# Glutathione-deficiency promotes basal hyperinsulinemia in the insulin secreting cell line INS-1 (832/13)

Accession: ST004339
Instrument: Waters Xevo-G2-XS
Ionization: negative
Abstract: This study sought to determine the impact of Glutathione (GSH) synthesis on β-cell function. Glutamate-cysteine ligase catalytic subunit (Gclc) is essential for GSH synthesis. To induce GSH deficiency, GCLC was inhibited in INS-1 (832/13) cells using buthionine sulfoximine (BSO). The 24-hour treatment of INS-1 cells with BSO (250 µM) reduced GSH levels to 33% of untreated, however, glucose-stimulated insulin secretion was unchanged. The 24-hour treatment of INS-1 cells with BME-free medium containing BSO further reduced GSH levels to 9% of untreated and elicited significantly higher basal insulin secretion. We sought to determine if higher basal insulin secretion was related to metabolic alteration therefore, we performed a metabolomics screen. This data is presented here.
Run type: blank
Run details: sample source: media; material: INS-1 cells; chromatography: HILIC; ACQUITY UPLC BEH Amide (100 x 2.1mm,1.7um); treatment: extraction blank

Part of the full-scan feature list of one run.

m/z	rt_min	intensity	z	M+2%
297.243	0.55	1.3e6	1	-
337.193	0.55	8.0e4	-	-
625.422	0.55	4.5e4	-	-
237.090	0.55	4.3e4	-	-
227.201	0.56	2.1e5	1	-
341.179	0.56	2.0e5	1	-
389.235	0.56	1.7e5	1	9
132.995	0.56	9.6e4	-	-
417.267	0.56	8.8e4	1	-
300.088	0.56	6.4e4	-	-
207.138	0.56	5.9e4	-	-
195.137	0.56	8.6e5	1	-
239.128	0.56	5.9e5	1	-
165.040	0.56	3.8e5	-	-
597.392	0.56	5.5e4	1	-
725.379	0.57	2.1e5	1	10
329.046	0.57	2.1e5	-	-
327.165	0.57	1.5e5	1	-
138.019	0.57	9.2e4	-	-
511.353	0.57	7.9e4	1	-
233.047	0.57	5.6e4	-	-
144.045	0.57	5.1e4	1	-
299.259	0.58	9.2e5	1	-
199.006	0.58	1.9e5	1	4
415.251	0.58	5.3e4	-	-
433.315	0.58	4.2e4	-	-
207.011	0.58	4.3e5	1	-
121.029	0.58	3.0e5	-	-
769.406	0.58	1.6e5	1	13
313.147	0.58	5.5e4	-	-
171.137	0.59	7.0e5	1	-
185.026	0.59	1.4e5	-	-
813.432	0.59	1.1e5	1	-
185.154	0.59	8.4e4	1	-
469.307	0.59	5.1e4	-	-
499.308	0.59	3.9e4	-	-
332.169	0.60	1.5e5	1	-
436.110	0.60	1.3e5	1	8
218.097	0.60	1.0e5	-	-
197.038	0.60	9.8e4	1	-
366.149	0.60	8.8e4	1	-
371.059	0.60	8.2e4	-	-
137.023	0.60	7.9e4	-	-
349.144	0.60	7.7e4	1	-
857.460	0.60	6.2e4	1	-
687.338	0.60	6.2e4	1	20
357.147	0.60	8.4e5	1	3
269.249	0.60	3.1e5	1	-
311.293	0.60	2.4e5	1	-
468.215	0.60	5.2e4	-	-
665.356	0.60	4.7e4	1	24
331.263	0.60	4.6e4	-	-
255.235	0.61	1.3e7	1	2
281.247	0.61	7.3e6	1	-
279.231	0.61	6.4e6	1	-
284.267	0.61	6.2e6	1	-
277.216	0.61	4.8e5	1	-
395.241	0.61	4.7e5	1	-
303.232	0.61	3.8e5	1	-
589.518	0.61	3.2e5	1	-
253.217	0.61	1.9e5	-	-
281.553	0.61	1.5e5	-	-
305.246	0.61	1.3e5	1	-
279.536	0.61	1.3e5	-	-
587.501	0.61	1.1e5	1	-
329.247	0.61	8.9e4	1	-
585.486	0.61	8.0e4	1	-
327.232	0.61	7.1e4	-	-
393.225	0.61	6.1e4	1	-
351.252	0.61	6.0e4	1	-
663.401	0.61	4.4e4	1	-
269.246	0.61	4.1e5	1	-
256.391	0.61	2.7e5	-	-
284.574	0.61	2.4e5	-	-
256.525	0.61	5.4e4	-	-
267.231	0.61	5.3e4	1	-
283.266	0.62	1.2e7	-	-
561.485	0.62	1.9e5	1	6
368.241	0.62	5.4e4	-	-
340.207	0.67	3.9e4	-	-
256.237	0.67	2.1e6	1	1
255.392	0.67	6.9e5	-	-
533.456	0.67	3.2e5	1	4
253.217	0.67	1.5e5	1	-
323.218	0.67	9.0e4	1	-
337.234	0.67	5.9e4	1	-
256.525	0.67	5.2e4	-	-
241.216	0.68	1.8e5	1	-
227.201	0.69	1.7e6	1	1
505.422	0.69	6.2e4	1	6
225.184	0.69	6.3e4	1	-
158.060	0.69	4.4e4	1	-
213.187	0.70	9.9e4	1	-
199.171	0.71	1.1e6	1	1
297.243	0.71	5.9e5	1	-
277.179	0.71	1.7e5	1	-
269.212	0.71	3.6e5	1	-
185.154	0.71	2.0e5	1	-
321.211	0.71	4.6e4	1	-
341.269	0.71	3.8e4	1	-
171.137	0.72	6.5e5	1	-
144.109	0.72	5.7e5	-	-
143.900	0.72	4.5e4	-	-
299.259	0.72	7.3e5	1	2
379.154	0.72	1.0e5	1	13
243.115	0.72	1.0e5	-	-
225.006	0.72	6.6e4	-	-
197.038	0.72	6.4e4	1	-
419.255	0.72	6.0e4	1	-
313.237	0.72	5.5e4	1	-
391.222	0.72	5.4e4	1	-
234.064	0.72	5.0e4	-	-
515.304	0.72	4.6e4	1	-
363.159	0.72	4.3e4	-	-
417.239	0.72	3.9e4	1	-
157.122	0.73	1.2e6	1	-
609.342	0.73	4.9e5	1	-
209.129	0.73	2.6e5	-	-
415.221	0.73	4.5e4	-	-
257.175	0.73	4.0e4	-	-
293.176	0.73	7.1e6	1	-
236.104	0.73	6.2e6	1	1
221.153	0.73	4.2e6	1	-
220.146	0.73	9.3e5	-	-
271.225	0.73	2.3e5	1	-
192.114	0.73	1.9e5	-	-
293.487	0.73	1.6e5	-	-
236.385	0.73	1.4e5	-	-
195.113	0.73	1.1e5	1	-
459.270	0.73	1.1e5	1	-
305.187	0.73	1.1e5	1	9
177.091	0.73	9.5e4	1	-
475.319	0.73	8.7e4	1	12
205.121	0.73	7.3e4	1	-
207.138	0.73	6.2e4	1	-
482.292	0.73	6.2e4	1	-
503.349	0.73	4.2e4	-	-
497.165	0.73	4.1e4	1	-
143.108	0.74	6.7e6	-	-
353.047	0.74	1.5e6	1	4
248.079	0.74	1.7e5	2	-
241.073	0.74	1.2e5	-	-
400.227	0.74	7.9e4	-	-
253.142	0.74	5.9e4	-	-
263.139	0.74	5.3e4	-	-
375.030	0.74	5.1e4	1	-
434.214	0.74	4.6e5	1	4
309.202	0.74	1.6e5	-	-
315.252	0.74	1.3e5	1	-
180.066	0.74	1.1e5	1	-
148.039	0.74	4.8e4	1	-
154.946	0.76	7.1e4	-	-
76.969	0.76	4.5e4	-	-
94.979	0.77	1.1e5	-	-
172.957	0.77	5.8e4	-	-
232.925	0.79	4.3e4	-	-
256.237	0.80	5.5e4	-	-
171.137	0.84	6.9e4	1	-
311.168	0.86	5.2e4	-	-
157.122	0.89	5.1e5	1	-
143.107	0.96	2.4e6	1	1
309.205	0.96	4.2e5	1	-
211.094	0.96	5.5e4	-	-
225.111	0.97	5.7e4	1	-
232.925	1.04	4.7e4	-	-
129.090	1.06	4.0e4	1	-
221.153	1.09	1.4e5	1	-
293.176	1.10	5.6e5	1	-
236.104	1.10	2.1e5	1	2
220.146	1.10	4.6e4	-	-
80.916	1.14	1.8e5	-	-
78.917	1.15	1.4e5	-	-
115.076	1.21	6.8e4	1	-
171.102	1.24	7.8e4	1	-
122.974	1.24	4.3e4	-	-
232.925	1.30	4.1e4	-	-
232.922	1.33	4.1e4	-	-
138.055	1.44	5.2e4	1	-
166.050	1.45	2.6e5	1	-
353.049	1.45	6.1e4	-	-
212.074	1.57	7.9e5	-	-
154.946	1.65	8.0e4	-	-
242.174	1.71	1.5e5	-	-
213.077	1.80	6.8e4	-	-
121.029	1.85	1.1e5	1	-
498.288	2.01	6.6e4	1	-
242.174	2.14	4.1e4	1	-
118.040	2.38	1.7e5	-	-
232.925	2.45	4.0e4	-	-
201.025	2.46	4.9e4	-	-
172.957	2.48	7.3e4	-	-
312.099	2.66	3.6e5	-	-
311.096	2.66	1.9e5	-	-
313.095	2.66	5.4e4	-	-
310.092	2.66	4.0e4	-	-
314.095	2.66	8.7e4	-	-
554.304	2.76	4.0e4	1	-
554.314	2.78	4.0e4	-	-
604.315	2.79	4.1e4	1	-
528.308	2.82	6.4e4	1	-
